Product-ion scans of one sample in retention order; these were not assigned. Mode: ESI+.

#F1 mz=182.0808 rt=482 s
(182.082, 100);(164.115, 5);(164.072, 8);(156.065, 5);(155.119, 6);(140.071, 21);(138.063, 10);(110.067, 10);(91.056, 5);(84.081, 6)

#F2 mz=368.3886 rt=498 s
(368.391, 100);(366.145, 5);(355.070, 4);(349.351, 4);(321.098, 4);(310.316, 5);(282.344, 15);(247.111, 5);(166.052, 4);(144.137, 4)

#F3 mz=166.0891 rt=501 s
(166.088, 31);(149.088, 16);(149.053, 13);(147.084, 11);(125.084, 14);(124.085, 80);(123.977, 10);(120.081, 100);(103.051, 14);(83.057, 9)

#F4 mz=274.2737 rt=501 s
(274.276, 100);(259.121, 12);(257.261, 19);(232.086, 9);(230.091, 10);(143.016, 8);(106.078, 10);(102.099, 12);(88.075, 11);(85.100, 11)

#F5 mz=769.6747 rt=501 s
(769.676, 100);(229.001, 15);(214.986, 11);(213.006, 25);(210.990, 10);(198.991, 13);(197.011, 21);(194.996, 16);(180.980, 9);(179.001, 10)

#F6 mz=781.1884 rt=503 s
(781.188, 100);(373.102, 15);(372.102, 14);(371.104, 16);(355.067, 13);(299.062, 27);(287.008, 16);(285.009, 20);(225.041, 23);(223.064, 13)

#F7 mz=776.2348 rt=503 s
(772.679, 55);(445.120, 41);(372.101, 30);(371.103, 100);(355.070, 54);(300.065, 29);(299.063, 70);(285.011, 37);(225.045, 60);(223.063, 34)

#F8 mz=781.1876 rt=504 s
(781.189, 100);(373.099, 20);(372.103, 20);(371.104, 26);(355.072, 17);(300.061, 14);(299.062, 25);(285.011, 18);(225.044, 25);(223.065, 32)

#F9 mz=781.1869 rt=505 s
(781.188, 100);(373.107, 30);(372.104, 16);(356.073, 23);(355.070, 26);(301.056, 19);(299.062, 20);(297.083, 17);(225.050, 54);(223.055, 18)

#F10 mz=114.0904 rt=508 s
(114.091, 100);(109.011, 25)

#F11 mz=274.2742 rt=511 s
(274.276, 100);(221.116, 10);(213.116, 11);(195.104, 11);(168.111, 13);(160.011, 11);(131.065, 10);(129.104, 11);(121.086, 12);(106.084, 10)

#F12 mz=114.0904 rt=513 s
(114.090, 100);(96.079, 12)

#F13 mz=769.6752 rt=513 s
(769.675, 100);(229.001, 28);(214.987, 19);(213.006, 36);(210.990, 14);(198.991, 20);(197.011, 37);(194.996, 23);(180.980, 13);(179.001, 19)

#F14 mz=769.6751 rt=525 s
(769.675, 100);(229.001, 34);(214.986, 19);(213.006, 37);(210.991, 13);(198.991, 18);(197.011, 41);(194.996, 29);(180.980, 15);(179.001, 18)

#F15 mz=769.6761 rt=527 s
(769.675, 100);(247.011, 11);(229.001, 29);(214.988, 16);(213.006, 31);(198.990, 18);(197.012, 35);(194.995, 23);(180.980, 12);(179.001, 18)

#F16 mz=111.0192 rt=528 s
(107.009, 15);(106.013, 68);(100.011, 16);(98.006, 29);(97.043, 10);(97.008, 100);(91.006, 9);(88.117, 10);(88.003, 17);(78.998, 12)

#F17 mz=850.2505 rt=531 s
(445.120, 47);(429.087, 27);(373.099, 28);(372.102, 32);(371.099, 100);(359.025, 19);(355.069, 51);(299.061, 40);(225.045, 27);(223.062, 23)

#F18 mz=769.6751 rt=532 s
(769.675, 100);(229.001, 33);(214.986, 23);(213.006, 33);(210.991, 13);(198.991, 22);(197.011, 35);(194.995, 29);(180.980, 15);(179.000, 24)

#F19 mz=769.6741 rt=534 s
(769.675, 100);(247.012, 10);(229.000, 27);(214.987, 17);(213.006, 30);(210.989, 11);(198.991, 16);(197.011, 28);(194.995, 21);(179.001, 16)

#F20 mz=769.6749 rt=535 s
(769.674, 100);(229.001, 23);(214.984, 14);(213.006, 31);(210.991, 10);(198.990, 15);(197.011, 27);(194.995, 22);(180.979, 11);(179.001, 16)

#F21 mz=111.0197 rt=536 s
(109.019, 12);(107.013, 28);(106.015, 69);(100.009, 18);(98.003, 20);(97.097, 10);(97.008, 100);(88.999, 13);(88.066, 10);(88.004, 61)

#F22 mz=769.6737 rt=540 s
(769.674, 100);(229.001, 46);(214.986, 25);(213.006, 54);(210.991, 17);(198.991, 26);(197.011, 48);(194.996, 34);(180.980, 18);(179.001, 26)

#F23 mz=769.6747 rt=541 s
(769.675, 100);(229.002, 19);(214.986, 11);(213.006, 19);(210.991, 7);(198.990, 11);(197.011, 20);(194.995, 17);(180.979, 7);(179.001, 13)

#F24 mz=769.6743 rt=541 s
(769.674, 100);(229.001, 16);(214.986, 9);(213.005, 17);(198.992, 8);(197.011, 17);(196.975, 6);(194.995, 14);(180.980, 8);(179.000, 10)

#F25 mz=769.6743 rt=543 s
(769.675, 100);(229.001, 25);(214.987, 16);(213.006, 28);(210.991, 9);(198.991, 15);(197.011, 29);(194.995, 18);(180.979, 9);(179.001, 13)

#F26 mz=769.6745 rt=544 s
(769.676, 100);(229.001, 29);(214.986, 18);(213.007, 32);(210.991, 11);(198.991, 19);(197.011, 33);(194.996, 22);(180.980, 13);(179.000, 17)

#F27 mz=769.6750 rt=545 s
(769.675, 100);(229.001, 42);(214.987, 25);(213.006, 43);(210.990, 16);(198.991, 25);(197.011, 40);(194.996, 34);(180.980, 18);(179.001, 25)

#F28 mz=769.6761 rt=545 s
(769.675, 100);(247.012, 13);(229.002, 41);(214.986, 20);(213.006, 40);(198.991, 22);(197.012, 40);(194.996, 26);(180.980, 15);(179.001, 22)

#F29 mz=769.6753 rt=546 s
(769.676, 100);(229.002, 31);(214.986, 16);(213.007, 34);(198.992, 17);(197.011, 39);(196.976, 10);(194.996, 25);(180.980, 12);(179.001, 19)

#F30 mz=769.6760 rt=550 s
(769.675, 100);(229.002, 26);(214.986, 17);(213.006, 34);(210.992, 10);(198.992, 12);(197.011, 32);(194.996, 24);(180.980, 13);(179.000, 18)

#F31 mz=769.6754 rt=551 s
(769.675, 100);(229.002, 28);(214.986, 19);(213.007, 31);(210.991, 12);(198.991, 17);(197.012, 33);(194.996, 23);(180.981, 12);(179.000, 15)

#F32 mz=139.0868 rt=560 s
(139.088, 100);(122.079, 9);(121.077, 40);(110.078, 13);(96.055, 5)

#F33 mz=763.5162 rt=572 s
(229.001, 53);(214.984, 13);(213.008, 41);(210.991, 26);(198.988, 17);(197.010, 22);(196.974, 14);(194.997, 30);(178.999, 33);(101.070, 100)

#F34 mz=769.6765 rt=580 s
(769.676, 100);(229.001, 19);(214.988, 11);(213.006, 23);(198.990, 11);(197.011, 16);(194.996, 13);(180.981, 8);(178.998, 10);(164.986, 8)

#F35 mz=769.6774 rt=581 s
(769.676, 100);(229.000, 13);(214.987, 8);(213.007, 19);(210.990, 6);(198.991, 8);(197.011, 16);(194.996, 10);(180.980, 6);(179.002, 7)

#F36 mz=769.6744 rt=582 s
(769.676, 100);(229.001, 21);(214.985, 10);(213.005, 17);(198.991, 11);(197.012, 20);(196.976, 8);(194.996, 19);(180.980, 8);(179.001, 10)

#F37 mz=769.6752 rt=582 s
(769.673, 100);(229.002, 14);(214.987, 11);(213.005, 16);(210.992, 7);(198.989, 9);(197.012, 19);(194.995, 13);(180.979, 9);(179.002, 11)

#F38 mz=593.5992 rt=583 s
(593.601, 77);(328.341, 15);(327.339, 44);(311.313, 25);(310.312, 100);(309.329, 28)

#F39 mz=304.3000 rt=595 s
(304.302, 100);(302.305, 6);(287.180, 3);(256.119, 4);(243.195, 5);(243.143, 5);(212.241, 7);(105.071, 4);(91.052, 11)

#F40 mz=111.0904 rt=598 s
(111.090, 100);(97.011, 20);(88.999, 4);(88.044, 14);(87.999, 4)

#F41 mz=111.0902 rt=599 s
(111.092, 100);(106.015, 12);(100.948, 6);(99.011, 6);(98.005, 7)

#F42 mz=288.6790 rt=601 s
(251.150, 59);(224.155, 17);(223.155, 55);(178.134, 31);(122.065, 8);(116.068, 85);(111.077, 7);(110.070, 100);(87.099, 12);(86.095, 50)

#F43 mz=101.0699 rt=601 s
(101.070, 4);(99.006, 14);(98.006, 100);(97.027, 5);(97.008, 3);(92.947, 4);(90.000, 8);(89.001, 37)

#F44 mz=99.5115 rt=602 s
(98.006, 19);(97.009, 100);(89.000, 10);(88.003, 28);(78.998, 5)

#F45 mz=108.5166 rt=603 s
(106.013, 14);(105.015, 8);(98.011, 10);(97.008, 7);(96.008, 72);(95.010, 15);(88.002, 13);(87.003, 100);(86.006, 10);(77.998, 18)

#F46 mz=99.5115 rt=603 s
(98.006, 20);(97.008, 100);(96.008, 19);(89.001, 7);(88.004, 28);(87.004, 27)

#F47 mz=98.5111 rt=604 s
(97.009, 62);(96.008, 64);(95.010, 8);(90.945, 8);(89.009, 7);(88.004, 19);(87.092, 5);(87.003, 100);(78.999, 4);(77.998, 15)

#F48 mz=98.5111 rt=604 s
(97.009, 16);(96.008, 100);(95.010, 5);(90.946, 5);(88.002, 8);(87.003, 98);(86.006, 6);(77.997, 6)

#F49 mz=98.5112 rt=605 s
(97.009, 8);(96.009, 100);(95.010, 4);(88.003, 4);(87.003, 95);(86.005, 7);(77.997, 4)

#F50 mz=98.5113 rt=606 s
(97.007, 6);(96.008, 100);(90.946, 4);(87.003, 90);(86.005, 7);(77.998, 7)

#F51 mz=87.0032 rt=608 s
(87.003, 100);(84.015, 19);(78.003, 29);(77.001, 19)

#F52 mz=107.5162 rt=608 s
(102.027, 9);(100.010, 8);(97.950, 12);(96.006, 25);(95.012, 100);(93.020, 24);(88.929, 15);(87.003, 46);(86.097, 9);(86.005, 73)

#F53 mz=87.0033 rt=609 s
(87.003, 100);(84.014, 68)

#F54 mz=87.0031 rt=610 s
(87.002, 100);(84.017, 37)

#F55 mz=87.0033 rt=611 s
(87.003, 100);(85.005, 56);(75.008, 33)

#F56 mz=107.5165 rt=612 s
(104.016, 9);(102.031, 14);(95.011, 100);(94.012, 9);(93.019, 22);(88.929, 17);(86.999, 11);(86.006, 88);(85.004, 19);(84.015, 10)

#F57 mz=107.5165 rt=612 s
(102.024, 5);(98.012, 7);(96.009, 14);(95.011, 100);(93.018, 15);(88.932, 7);(87.005, 14);(86.005, 99);(84.998, 5);(78.017, 7)

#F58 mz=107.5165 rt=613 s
(96.005, 9);(95.010, 70);(93.020, 42);(92.021, 12);(88.936, 13);(88.001, 9);(87.002, 34);(86.005, 100);(84.014, 9);(76.999, 9)

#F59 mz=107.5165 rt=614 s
(102.030, 12);(97.011, 20);(96.005, 14);(95.010, 37);(93.017, 14);(88.929, 12);(87.004, 15);(86.004, 100);(80.011, 13);(77.997, 12)

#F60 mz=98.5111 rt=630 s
(96.009, 100);(90.950, 16);(88.026, 11);(87.003, 63);(86.001, 28);(79.068, 5)

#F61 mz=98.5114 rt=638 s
(96.069, 6);(96.008, 100);(90.946, 5);(88.021, 7);(87.003, 47);(86.978, 5);(86.005, 5);(82.993, 5)

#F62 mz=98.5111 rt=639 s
(96.007, 100);(87.003, 85);(86.005, 12);(77.997, 50)

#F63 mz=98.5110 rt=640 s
(96.008, 100);(95.010, 9);(90.943, 8);(87.004, 55);(79.017, 9);(77.998, 9)

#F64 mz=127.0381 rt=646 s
(127.040, 100);(109.031, 23);(108.040, 11);(105.067, 17);(102.969, 20);(84.960, 26);(81.067, 14)

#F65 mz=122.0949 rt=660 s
(106.974, 6);(106.071, 20);(105.070, 100);(105.042, 4);(104.010, 6);(103.070, 8);(81.932, 8)

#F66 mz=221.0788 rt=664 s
(221.078, 100);(202.099, 12);(201.082, 12);(195.023, 14);(193.094, 14);(191.026, 14);(188.005, 14);(182.993, 14);(157.085, 13);(74.932, 13)

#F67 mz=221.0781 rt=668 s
(221.078, 100);(218.090, 10);(215.008, 9);(214.932, 7);(200.070, 11);(196.913, 7);(186.036, 10);(180.996, 10);(137.067, 12);(130.996, 8)

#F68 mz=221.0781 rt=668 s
(221.075, 100);(214.927, 4);(202.113, 24);(175.919, 13);(167.022, 6);(163.075, 9);(159.086, 11);(149.019, 9);(134.061, 9);(119.048, 9)

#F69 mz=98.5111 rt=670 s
(96.008, 59);(88.002, 11);(87.003, 100);(79.020, 26)

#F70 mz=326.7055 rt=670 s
(285.282, 21);(244.128, 100);(229.161, 12);(227.111, 12);(213.157, 16);(191.146, 13);(185.163, 45);(177.110, 13);(147.078, 32);(83.083, 13)

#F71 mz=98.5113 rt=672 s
(96.009, 76);(95.012, 22);(89.951, 9);(88.023, 10);(87.003, 100)

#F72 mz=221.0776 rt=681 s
(197.020, 53);(194.126, 64);(193.170, 58);(182.954, 44);(167.120, 58);(167.020, 100);(136.996, 56);(123.088, 39);(121.099, 61);(111.968, 89)

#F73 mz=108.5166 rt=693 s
(105.013, 34);(98.006, 15);(96.007, 100);(95.982, 15);(95.010, 15);(87.004, 58);(77.995, 17)

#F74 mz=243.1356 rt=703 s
(243.137, 100);(225.163, 12);(159.125, 6);(153.065, 6);(141.102, 5);(132.959, 7);(129.105, 4);(120.080, 15);(86.093, 4);(84.041, 5)

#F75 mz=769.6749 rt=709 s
(769.672, 100);(247.010, 10);(229.002, 29);(214.989, 19);(213.006, 26);(210.991, 13);(198.992, 14);(197.011, 25);(194.997, 20);(179.000, 16)

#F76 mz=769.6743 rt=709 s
(769.672, 100);(229.001, 27);(214.985, 13);(214.003, 13);(213.004, 29);(198.988, 17);(197.011, 25);(194.995, 28);(180.981, 16);(179.001, 13)

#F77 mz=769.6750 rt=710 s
(769.674, 100);(229.002, 18);(214.984, 13);(213.008, 23);(210.992, 8);(198.992, 21);(197.012, 28);(194.996, 17);(182.997, 8);(179.000, 15)

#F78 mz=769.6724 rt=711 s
(769.674, 100);(229.004, 20);(213.008, 29);(210.992, 20);(198.988, 22);(197.012, 51);(194.997, 24);(180.981, 20);(179.000, 14);(164.986, 15)

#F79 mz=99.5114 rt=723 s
(98.004, 18);(97.008, 100);(88.000, 12);(76.931, 10)

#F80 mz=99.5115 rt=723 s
(98.009, 11);(97.008, 100);(88.003, 21);(78.999, 8)

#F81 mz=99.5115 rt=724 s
(98.001, 4);(97.008, 100);(92.938, 4);(88.999, 6);(88.004, 46);(78.997, 14);(74.935, 4)

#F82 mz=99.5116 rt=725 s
(98.002, 14);(97.009, 100);(88.003, 34);(78.998, 7)

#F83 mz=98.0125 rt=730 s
(96.007, 100);(87.001, 52)

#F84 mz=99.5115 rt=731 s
(97.029, 15);(97.007, 100);(96.045, 13);(96.007, 45);(89.005, 25);(88.007, 23);(87.004, 50);(79.011, 9)

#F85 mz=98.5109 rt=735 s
(97.008, 8);(96.009, 38);(95.012, 11);(90.948, 6);(89.000, 12);(87.003, 100)

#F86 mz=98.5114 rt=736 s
(97.008, 16);(96.008, 100);(88.018, 12);(87.004, 52);(86.006, 9);(77.997, 8)

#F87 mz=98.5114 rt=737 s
(97.010, 5);(96.009, 100);(88.951, 5);(88.021, 7);(87.004, 47);(77.993, 4)

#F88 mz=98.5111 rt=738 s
(97.009, 11);(96.008, 100);(88.024, 7);(87.004, 75)

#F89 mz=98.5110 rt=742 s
(96.009, 100);(88.004, 13);(87.005, 62);(78.005, 20)

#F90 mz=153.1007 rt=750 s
(153.103, 100);(145.983, 16);(135.092, 52);(133.927, 9);(131.969, 11);(131.050, 10);(128.992, 16);(123.088, 17);(113.964, 9);(111.060, 9)

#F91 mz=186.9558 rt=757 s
(181.951, 100);(163.942, 46);(145.931, 22);(141.961, 16);(136.954, 17);(128.952, 21);(107.949, 14);(105.932, 24);(102.969, 13);(84.047, 13)

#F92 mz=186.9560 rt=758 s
(182.085, 24);(181.950, 82);(163.941, 100);(161.074, 19);(145.930, 17);(136.949, 26);(135.945, 28);(128.950, 32);(119.943, 24);(112.024, 25)

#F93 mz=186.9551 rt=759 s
(181.949, 100);(164.987, 26);(163.941, 48);(159.980, 15);(146.956, 24);(145.928, 31);(128.952, 27);(118.943, 30);(117.959, 20);(97.020, 17)

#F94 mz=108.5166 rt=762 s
(105.015, 16);(97.948, 9);(96.010, 100);(90.947, 11);(87.002, 99);(86.006, 16)

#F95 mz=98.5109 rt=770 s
(96.109, 4);(96.009, 54);(90.949, 10);(88.021, 5);(88.005, 12);(87.003, 100);(77.941, 4);(77.880, 9)

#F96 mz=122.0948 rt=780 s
(122.093, 17);(112.037, 4);(108.065, 10);(106.073, 5);(105.071, 100);(79.054, 7)

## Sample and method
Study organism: Escherichia coli
MS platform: maXis 4G
Study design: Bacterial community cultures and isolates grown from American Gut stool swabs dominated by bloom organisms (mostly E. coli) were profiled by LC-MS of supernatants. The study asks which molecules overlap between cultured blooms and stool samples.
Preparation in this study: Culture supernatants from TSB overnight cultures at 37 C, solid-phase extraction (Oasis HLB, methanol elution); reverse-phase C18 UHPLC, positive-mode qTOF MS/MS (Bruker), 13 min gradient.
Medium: tryptic soy broth
Extract: solid-phase extraction, methanol eluate
Material: culture supernatant
Dataset: AMG Bloom Attack
Tags: bacteria, cultures, bloom
